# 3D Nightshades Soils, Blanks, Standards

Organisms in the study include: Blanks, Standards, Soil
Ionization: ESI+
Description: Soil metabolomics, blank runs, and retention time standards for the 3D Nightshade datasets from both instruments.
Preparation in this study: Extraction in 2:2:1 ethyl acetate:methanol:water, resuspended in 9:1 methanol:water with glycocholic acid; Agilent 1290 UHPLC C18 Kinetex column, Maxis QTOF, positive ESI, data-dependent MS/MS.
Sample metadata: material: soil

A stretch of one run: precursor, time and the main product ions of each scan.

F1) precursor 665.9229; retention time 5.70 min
133.0834:999 217.1555:802 144.0753:586 166.0871:549 613.3345:389 657.3669:389 215.0896:383 177.1108:317 127.0357:311 658.3674:310 525.2825:291 243.1199:289 124.0799:273 214.1143:249

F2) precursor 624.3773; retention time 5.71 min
622.0285:999 624.3762:234 540.0038:144 477.9873:64 393.9706:56 558.0148:56 475.9922:50 331.9539:45 455.9855:43

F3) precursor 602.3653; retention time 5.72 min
602.3619:999 199.0930:102 569.3176:81 133.0830:77 481.2621:77 177.1103:74 243.1184:65 144.0739:56 171.0600:55 525.2855:52 127.0338:51 437.2287:50 188.0648:44 113.0564:38

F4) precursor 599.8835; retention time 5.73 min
177.1109:999 569.3135:960 133.0842:921 188.0999:792 437.2318:762 199.0930:705 147.0797:696 481.2639:672 221.1365:666 371.1557:657 393.2075:519 315.1761:501 525.2863:483 171.0607:477

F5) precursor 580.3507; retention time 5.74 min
580.3502:999 353.2640:112 569.3087:105 155.0674:101 259.1119:79 287.1498:71 525.2906:69 177.1110:66 133.0844:63 199.0932:63 243.1156:62 477.2780:60 147.0786:59 214.1172:56

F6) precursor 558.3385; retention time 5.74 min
558.3354:999 133.0837:91 555.8323:83 525.2960:71 481.2592:66 271.1513:62 177.1097:57 215.0879:52 287.1448:51 246.1059:50 171.0611:49 147.0780:44 127.0349:42 243.1192:40

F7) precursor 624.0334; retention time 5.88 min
622.0286:999 540.0052:158 558.0171:67 393.9684:55 477.9886:47

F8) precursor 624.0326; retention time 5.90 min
622.0281:999 540.0031:127 477.9883:48 558.0134:47 393.9679:44 475.9909:41

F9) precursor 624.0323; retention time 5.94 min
622.0286:999 540.0034:142 477.9869:56 558.0178:46

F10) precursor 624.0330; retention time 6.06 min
622.0281:999 540.0048:146 477.9862:64 558.0146:53

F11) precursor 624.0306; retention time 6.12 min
622.0287:999 540.0027:147 477.9875:57 558.0136:53 475.9896:43 393.9677:40

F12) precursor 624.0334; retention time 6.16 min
622.0284:999 540.0038:155 477.9886:66 558.0155:52 393.9691:46

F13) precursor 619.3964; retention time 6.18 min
540.0043:999 477.9873:464 558.0151:370 393.9673:291 455.9843:272 475.9913:267 415.9699:206 331.9509:196 541.0092:165 413.9765:151 289.9414:115 125.9915:102 147.0429:96 457.9803:94

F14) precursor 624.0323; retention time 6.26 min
622.0287:999 540.0052:116 477.9879:53

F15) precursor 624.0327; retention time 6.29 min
622.0291:999 540.0049:103 558.0147:53 393.9696:46

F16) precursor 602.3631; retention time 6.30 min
602.3622:999 235.1657:60 121.0669:55 133.0856:54 166.0885:54 521.3043:51 177.1115:47 144.0748:46 477.2858:40 471.2520:40 551.2980:39 210.1130:38 119.0841:36

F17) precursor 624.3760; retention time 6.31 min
622.0287:999 540.0047:133 558.0137:53 477.9888:53 393.9685:47

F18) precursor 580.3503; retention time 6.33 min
580.3501:999 133.0845:94 177.1114:50 166.0904:48 149.0929:44 144.0758:42 147.0767:37 209.1134:33 191.1383:33 577.3401:32 232.1243:31 433.2444:30 545.3181:29 577.8396:29

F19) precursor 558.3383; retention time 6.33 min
558.3354:999 177.1103:96 133.0830:52 121.0617:49 144.0746:35 235.1654:34 523.3028:31 165.0895:31 555.8203:31 175.0958:27 191.1415:24 435.2311:23 166.0871:22 375.1980:21

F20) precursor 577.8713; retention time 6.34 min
165.0894:999 133.0835:872 177.1111:721 121.0626:672 188.0997:634 235.1649:594 191.1419:481 477.2770:445 144.0756:443 178.1135:398 521.3040:398 166.0900:382 149.0945:290 331.1721:276

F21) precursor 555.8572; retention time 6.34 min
144.0736:999 133.0851:995 121.0641:760 177.1088:627 166.0894:605 165.0897:597 191.1391:588 235.1676:579 553.3629:483 147.0792:449 451.2244:412 163.1087:402 305.2444:348 205.1562:334

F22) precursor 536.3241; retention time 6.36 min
536.3235:999 121.0638:78 166.0886:64 144.0749:50 177.1091:48 133.0825:40 533.3134:32 191.1417:31 165.0886:28 147.0799:28 235.1665:23 521.3071:21 533.8145:20 221.1371:19

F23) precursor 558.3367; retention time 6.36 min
558.3362:999 144.0739:73 177.1089:60 133.0847:43 121.0615:40 507.2810:28 221.1360:27 235.1642:27 147.0816:26 166.0889:25 243.1195:25 188.0991:25 165.0908:23 555.8385:23

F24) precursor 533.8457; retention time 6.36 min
133.0848:999 121.0631:919 165.0886:661 166.0885:585 177.1115:564 144.0744:533 188.1012:452 147.0780:451 191.1422:328 235.1674:295 265.1644:267 209.1150:261 305.2435:218 287.1417:216

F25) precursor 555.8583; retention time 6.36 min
133.0840:999 121.0648:722 177.1108:684 166.0877:597 188.1051:553 144.0748:515 209.1145:457 521.3093:405 553.3500:318 165.0885:304 477.2675:301 301.1621:287

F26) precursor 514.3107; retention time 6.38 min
514.3104:999 121.0632:48 166.0879:33 133.0839:27 165.0884:26 191.1416:25 144.0747:25 177.1093:25 511.3046:20 511.8025:19 235.1652:18 219.1717:14 383.2038:14 232.1270:13

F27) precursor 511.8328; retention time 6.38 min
121.0641:999 177.1081:953 133.0836:794 165.0895:670 166.0873:660 144.0741:632 188.0992:558 433.2534:512 221.1350:443 235.1682:424 331.1733:389 191.1386:340 147.0791:337 209.1129:295

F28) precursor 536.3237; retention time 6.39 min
536.3225:999 133.0855:77 147.0786:55 188.1028:51 166.0856:50 177.1097:49 144.0755:43 521.3022:38 121.0619:34 477.2812:34 533.3150:29

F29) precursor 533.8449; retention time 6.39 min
133.0840:999 121.0638:969 177.1104:884 144.0736:607 188.1021:507 165.0885:500 166.0881:485 191.1421:477 407.2069:477 331.1731:437

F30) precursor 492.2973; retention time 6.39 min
492.2971:999 121.0633:53 489.2836:46 489.7902:31 147.0780:27 133.0844:24 481.2676:24 490.2923:22 166.0863:21 165.0896:19 177.1120:19 199.0901:18 102.0656:17 191.1419:17

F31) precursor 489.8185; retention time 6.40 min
121.0630:999 235.1667:832 144.0737:803 191.1427:682 133.0843:672 177.1104:653 165.0869:613 166.0881:607 147.0777:492 188.0978:490 135.0782:480 451.2227:377 481.2581:371 232.1263:348

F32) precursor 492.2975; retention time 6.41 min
492.2970:999 489.2845:67 166.0871:42 147.0776:41 144.0740:33 121.0646:32 177.1118:31 191.1398:28 232.1262:26 165.0895:25 133.0834:24 489.7908:23 188.1015:21 235.1667:20

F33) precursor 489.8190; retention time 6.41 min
165.0886:999 144.0759:878 121.0631:862 177.1089:789 226.1141:615 166.0872:600 133.0848:526 188.1034:459 305.2412:407 191.1386:373 235.1635:355 147.0779:342 221.1332:336 155.0642:316

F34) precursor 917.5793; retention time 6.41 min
917.5786:999 243.1161:15 199.0919:14 235.1614:12 463.2462:12 306.2482:11 177.1102:11 210.1178:11 191.1445:10 305.2445:9 221.1314:9 133.0817:9 375.2032:9 551.3040:8

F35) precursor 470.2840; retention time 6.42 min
470.2844:999 121.0628:64 133.0855:60 467.2757:50 467.7762:41 435.2392:40 177.1109:36 144.0742:35 166.0876:31 165.0881:29 188.0971:22 468.2716:20 191.1422:19 235.1659:17

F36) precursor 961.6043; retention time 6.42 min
961.6066:999 235.1635:35

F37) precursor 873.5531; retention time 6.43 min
873.5536:999 243.1178:10 523.2655:9 133.0840:9 507.2789:6 175.0950:6 134.0865:6 331.1720:6 596.3356:5 419.2233:5 177.1145:5 463.2454:5

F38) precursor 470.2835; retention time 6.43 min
470.2832:999 467.2761:83 166.0875:66 467.7773:62 133.0832:52 147.0752:46 144.0733:39 433.2551:38 331.1715:34 121.0631:33 135.0829:33 435.2440:32

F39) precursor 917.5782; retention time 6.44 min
917.5780:999 243.1163:13

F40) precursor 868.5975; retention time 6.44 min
133.0834:999 305.2456:766 177.1102:633 147.0779:561 235.1659:524 205.1569:418 165.0882:392 121.0648:361 209.1174:355 191.1418:335 217.1562:284 219.1711:273 261.2180:229 236.1702:202

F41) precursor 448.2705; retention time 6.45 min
448.2703:999 445.2630:113 121.0652:68

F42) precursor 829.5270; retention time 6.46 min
829.5269:999 215.0882:10 199.0911:8 551.3026:6 287.1490:6 463.2497:6 375.1976:6 435.2259:6 243.1208:5

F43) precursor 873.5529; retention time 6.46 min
873.5520:999 205.1614:11 305.2462:9 523.2932:9 551.3140:9 121.0638:9 133.0851:8 287.1499:8 419.2304:8 217.1567:8 271.1510:8

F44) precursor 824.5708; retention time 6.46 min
133.0846:999 305.2456:802 177.1103:773 235.1667:759 147.0786:534 191.1397:477 165.0884:423 217.1563:380 205.1570:361 209.1143:325 261.2186:310 135.0777:308 219.1703:246 306.2468:240

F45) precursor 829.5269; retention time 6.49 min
829.5264:999 243.1177:15 331.1697:12 463.2393:9

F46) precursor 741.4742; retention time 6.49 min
741.4756:999 271.1479:7 287.1432:5 199.0912:5

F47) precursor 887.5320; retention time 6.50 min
887.5300:999 829.5230:70 345.1571:49

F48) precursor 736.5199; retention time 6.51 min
305.2459:999 133.0837:943 235.1668:768 177.1103:695 191.1414:539 165.0880:446 205.1564:437 147.0785:419 217.1576:413 121.0627:365 209.1139:287 261.2177:229 649.4155:209 736.5178:188

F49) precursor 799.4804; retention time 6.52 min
799.4814:999 741.4745:91 742.4772:30 271.1525:14 345.1509:11

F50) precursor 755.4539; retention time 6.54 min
755.4540:999 697.4468:49 698.4448:25 277.1761:14 133.0863:9 389.1754:8 271.1503:8 306.2486:8 477.2287:7

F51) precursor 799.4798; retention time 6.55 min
799.4787:999 741.4726:51

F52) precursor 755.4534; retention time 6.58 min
755.4531:999 137.0587:69 613.4424:58 697.4458:53

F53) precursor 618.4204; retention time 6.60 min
235.1678:999 103.0378:995 175.0935:678 540.0046:634 165.0878:614 531.3164:607 121.0618:456 147.0762:389 461.2352:369 209.1136:354 135.0788:338 191.1413:315 133.0835:293 235.1175:275

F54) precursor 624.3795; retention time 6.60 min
624.3790:999 622.0285:692 540.0045:102 565.3691:95 477.9854:53 393.9676:51 558.0138:44 566.3713:35

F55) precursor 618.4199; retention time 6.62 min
540.0032:999 103.0380:736 477.9877:651 235.1663:409 165.0900:402 175.0953:346 191.1403:330 331.9521:320 191.0912:312 121.0626:293 147.0674:288 558.0143:268 393.9700:265 531.3149:249

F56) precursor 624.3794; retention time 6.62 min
622.0290:999 624.3785:382 540.0055:120 558.0160:48 477.9892:48 565.3685:45 393.9692:40

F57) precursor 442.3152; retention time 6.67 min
285.1310:999 239.1250:572 221.1153:569 165.0886:382 135.0789:369 179.1028:320 153.0890:310 133.0641:297 103.0380:274 121.0641:209 286.1332:182 149.0930:176 177.0884:173 222.1181:150

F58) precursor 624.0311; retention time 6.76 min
622.0286:999 540.0040:181 477.9877:74 558.0156:59 455.9847:51 475.9927:47

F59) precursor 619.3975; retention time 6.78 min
540.0038:999 558.0161:397 477.9878:368 475.9900:244 455.9862:226 203.1758:217 147.0422:215 393.9705:213 413.9725:158 165.0516:147 437.3390:137 177.1614:128 415.9714:113 289.9398:110

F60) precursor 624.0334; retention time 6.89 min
622.0288:999 540.0051:148 477.9873:69 558.0155:64 475.9910:50

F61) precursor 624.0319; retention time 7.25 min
622.0286:999 540.0050:171 477.9897:84 393.9697:61 558.0141:59

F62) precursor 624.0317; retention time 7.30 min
622.0284:999 540.0039:138 477.9868:77

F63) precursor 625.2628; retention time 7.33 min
622.0284:999 623.0301:470 540.0073:172 477.9841:100 475.9886:93 393.9705:77 558.0151:70 289.9372:57 625.2635:52 331.9504:49 541.0065:46

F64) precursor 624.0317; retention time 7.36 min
622.0276:999 540.0038:117 477.9873:54 558.0164:44

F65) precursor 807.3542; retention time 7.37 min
247.0914:999 359.1432:784 471.1984:402 135.0396:399 248.0930:191 583.2493:163 360.1475:148 807.3581:102 472.2018:97 695.2941:80 696.3091:63 136.0419:47

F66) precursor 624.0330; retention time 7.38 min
622.0290:999 540.0059:164 477.9868:68 558.0142:61

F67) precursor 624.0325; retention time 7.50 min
622.0283:999 540.0057:165 477.9865:85 558.0151:66 393.9694:41

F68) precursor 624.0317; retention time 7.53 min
622.0290:999 540.0046:171 477.9876:73 558.0143:59 475.9908:56 393.9684:49

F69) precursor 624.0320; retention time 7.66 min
622.0282:999 540.0052:126 477.9879:56 558.0162:52 455.9874:43 413.9745:41

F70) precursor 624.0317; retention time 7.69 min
622.0286:999 540.0052:132 477.9883:52 475.9937:44 393.9660:40

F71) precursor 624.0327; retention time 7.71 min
622.0290:999 540.0056:162 477.9880:68 558.0156:50 393.9689:46

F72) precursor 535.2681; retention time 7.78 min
535.2687:999 507.2747:116 282.2766:66 434.2517:62 533.2502:44

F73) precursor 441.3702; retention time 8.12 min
441.3698:999 229.1553:138 247.1677:81 173.1337:78 439.3509:72 159.1120:70 230.1598:53

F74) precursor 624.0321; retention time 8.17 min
622.0287:999 540.0052:149 477.9866:61 475.9934:46 558.0147:45

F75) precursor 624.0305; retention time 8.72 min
622.0286:999 540.0038:147 477.9868:73 558.0145:48 393.9695:42

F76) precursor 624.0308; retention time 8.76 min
622.0283:999 540.0051:130 477.9877:68 558.0143:54 455.9853:43 475.9916:42

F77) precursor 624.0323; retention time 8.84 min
622.0286:999 540.0035:182 477.9878:82 558.0156:61 393.9667:40

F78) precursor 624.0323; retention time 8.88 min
622.0289:999 540.0062:137 477.9871:71 558.0136:71 331.9501:46 475.9907:42

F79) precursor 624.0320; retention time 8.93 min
622.0286:999 540.0048:167 477.9882:63 475.9912:55 393.9689:47 558.0148:46

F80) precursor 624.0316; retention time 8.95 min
622.0283:999 540.0042:158 477.9889:65 558.0135:51 475.9919:42

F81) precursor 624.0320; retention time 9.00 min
622.0286:999 540.0036:128 477.9873:47 558.0145:47

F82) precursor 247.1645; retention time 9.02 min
124.0854:999 148.0852:246 165.1103:174 125.0882:97 206.1344:59 107.0582:57 189.1081:49 245.0974:49

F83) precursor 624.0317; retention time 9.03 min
622.0287:999 540.0041:157 477.9868:55 558.0146:40

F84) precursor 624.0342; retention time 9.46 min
622.0286:999 540.0035:136 477.9881:76 558.0148:72 475.9924:65 393.9704:62 455.9858:41

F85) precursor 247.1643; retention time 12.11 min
124.0856:999 148.0847:324 165.1102:261 125.0889:130 189.1101:86 206.1391:84 107.0592:59 149.0879:49 166.1132:40 204.1295:40

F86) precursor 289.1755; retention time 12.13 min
166.0957:999 124.0856:761 148.0860:187 190.0948:177 207.1228:112 125.0694:99 231.1186:90 165.1109:80 167.0983:80 184.8875:60 107.0598:53 189.1124:53 125.0885:50 164.1194:42

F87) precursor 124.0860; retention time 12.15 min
124.0858:999 107.0620:49

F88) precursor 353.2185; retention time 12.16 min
230.1378:999 270.0577:236 148.0842:144 124.0858:117 231.1373:111 269.0634:98 254.1378:76 295.1634:75 172.0833:69 213.1103:49 311.0847:44 255.1467:41

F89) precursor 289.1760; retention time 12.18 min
165.1115:999 124.0852:499 166.0957:465 148.0843:219 189.1124:124 231.1234:119 190.0958:112 125.0712:77 125.0882:68 207.1232:64 230.1369:57 172.0860:47

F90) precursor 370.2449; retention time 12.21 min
124.0857:999 148.0849:113 125.0876:105 189.1099:84 247.1649:77 165.1106:55 312.1923:52

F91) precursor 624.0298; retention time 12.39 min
622.0287:999 540.0038:121 558.0136:61 477.9882:55 455.9874:50
